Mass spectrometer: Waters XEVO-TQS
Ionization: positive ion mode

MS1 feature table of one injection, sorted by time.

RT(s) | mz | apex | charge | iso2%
729 | 142.180 | 1.1e6 | - | -
729 | 125.231 | 1.0e6 | - | -
729 | 137.454 | 9.3e5 | - | -
729 | 172.046 | 8.9e5 | - | -
729 | 347.774 | 8.8e5 | - | -
729 | 198.698 | 8.3e5 | - | -
729 | 174.755 | 8.1e5 | - | -
731 | 170.975 | 2.1e6 | - | -
731 | 227.618 | 1.6e6 | - | -
731 | 155.160 | 1.5e6 | - | -
731 | 154.593 | 1.4e6 | - | -
731 | 169.525 | 1.0e6 | - | -
731 | 166.375 | 9.6e5 | - | -
731 | 189.184 | 8.4e5 | - | -
731 | 125.105 | 7.6e5 | - | -
733 | 142.621 | 1.1e6 | - | -
733 | 139.219 | 9.9e5 | - | -
733 | 364.849 | 9.2e5 | - | -
733 | 280.860 | 8.7e5 | - | -
735 | 155.034 | 1.3e6 | - | -
735 | 193.783 | 1.0e6 | - | -
735 | 327.863 | 9.0e5 | - | -
735 | 138.148 | 8.5e5 | - | -
735 | 327.548 | 7.9e5 | - | -
737 | 154.467 | 1.2e6 | - | -
737 | 244.882 | 1.0e6 | - | -
737 | 124.538 | 9.2e5 | - | -
737 | 138.967 | 8.9e5 | - | -
737 | 347.711 | 6.8e5 | - | -
739 | 172.739 | 1.5e6 | - | -
739 | 137.391 | 1.0e6 | - | -
739 | 149.930 | 9.6e5 | - | -
739 | 280.986 | 9.4e5 | - | -
739 | 185.025 | 8.2e5 | - | -
741 | 149.552 | 1.5e6 | - | -
741 | 137.707 | 1.3e6 | - | -
741 | 113.386 | 1.2e6 | - | -
741 | 193.657 | 1.0e6 | - | -
741 | 188.806 | 1.0e6 | - | -
741 | 306.378 | 8.9e5 | - | -
